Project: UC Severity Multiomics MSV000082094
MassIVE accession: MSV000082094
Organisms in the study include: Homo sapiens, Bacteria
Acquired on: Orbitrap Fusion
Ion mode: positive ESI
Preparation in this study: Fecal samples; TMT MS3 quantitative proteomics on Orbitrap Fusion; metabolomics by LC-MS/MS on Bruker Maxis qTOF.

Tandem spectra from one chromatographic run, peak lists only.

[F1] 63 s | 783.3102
x = np.array([143.070,203.089,97.028,221.101,185.078,144.075,127.036,204.094,186.086,145.048,461.543,765.255,469.030])
rel_int = np.array([100,93,47,37,29,18,13,11,7,6,5,4,4])

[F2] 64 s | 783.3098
x = np.array([143.070,203.091,221.101,185.078,97.030,145.049,117.055,173.076,481.186,155.065,222.104,201.126,113.060,146.056,383.159,120.081,435.076,489.177])
rel_int = np.array([100,87,56,25,19,16,13,10,9,8,7,7,6,6,6,6,6,5])

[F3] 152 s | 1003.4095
x = np.array([143.069,203.091,221.101,279.141,383.153,204.091,185.083,97.028,222.104,144.073,280.148,145.048,347.129,244.122,167.073,646.266,886.332,441.145])
rel_int = np.array([100,82,75,19,19,18,14,11,10,8,8,7,6,6,6,5,5,5])

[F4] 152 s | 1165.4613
x = np.array([221.102,383.153,203.090,143.070,325.109,545.200,603.264,222.103,441.189,280.149,922.846,319.135,384.157,689.234,342.139,765.326,164.070,253.141])
rel_int = np.array([100,53,42,30,16,14,12,11,9,8,8,7,6,6,6,6,5,5])

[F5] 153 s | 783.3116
x = np.array([203.090,221.102,143.070,185.082,111.043,145.048,113.060,97.028,85.030,155.068,222.108,127.039,115.041,383.151,204.097,188.073,186.084,326.094])
rel_int = np.array([100,44,44,32,27,15,12,10,7,7,7,7,6,6,6,5,5,4])

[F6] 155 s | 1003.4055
x = np.array([143.070,221.101,203.089,383.152,185.082,222.104,144.074,279.141,204.092,97.030,325.106,113.060,155.071,127.039])
rel_int = np.array([100,93,55,18,14,11,10,9,9,8,7,7,6,6])

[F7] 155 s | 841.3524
x = np.array([143.070,203.091,221.099,185.079,279.142,113.060,204.095,144.079,117.053,97.028,128.042,155.068,173.080,85.026,243.116,150.131,201.112,326.114])
rel_int = np.array([100,70,42,28,22,20,15,10,7,7,7,6,5,5,5,5,5,4])

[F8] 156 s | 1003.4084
x = np.array([143.070,221.101,203.091,383.154,185.081,279.142,222.106,204.094,145.047,186.084])
rel_int = np.array([100,85,83,17,15,14,11,9,8,5])

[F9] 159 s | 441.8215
x = np.array([412.285,412.786,428.285,440.155,439.214,185.080,441.820,143.072,440.214,413.283,237.128,314.197,230.114,429.309,129.107,127.038,421.215,244.125])
rel_int = np.array([100,29,21,17,16,13,11,11,11,10,10,8,8,8,7,7,7,7])

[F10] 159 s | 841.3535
x = np.array([143.070,203.090,221.100,185.078,97.028,279.141,145.049,117.054,204.092,222.100,243.120,173.082,85.031,144.072,127.077])
rel_int = np.array([100,92,47,35,17,15,10,9,7,7,6,5,5,4,4])

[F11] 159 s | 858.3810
x = np.array([143.069,203.091,221.102,185.081,383.159,279.143,325.110,222.104,97.027,204.098,113.060,441.188,145.048,144.075,384.159,127.073,139.071,856.089])
rel_int = np.array([100,84,58,44,21,20,17,12,11,11,11,9,9,8,5,5,5,4])

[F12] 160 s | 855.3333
x = np.array([143.070,221.099,203.089,383.152,441.198,279.139,545.206,185.078,222.104,204.091,649.205,325.123,487.162,145.048,442.186,604.247,347.142,144.070])
rel_int = np.array([100,89,74,44,32,23,15,11,10,8,8,7,7,6,6,5,5,5])
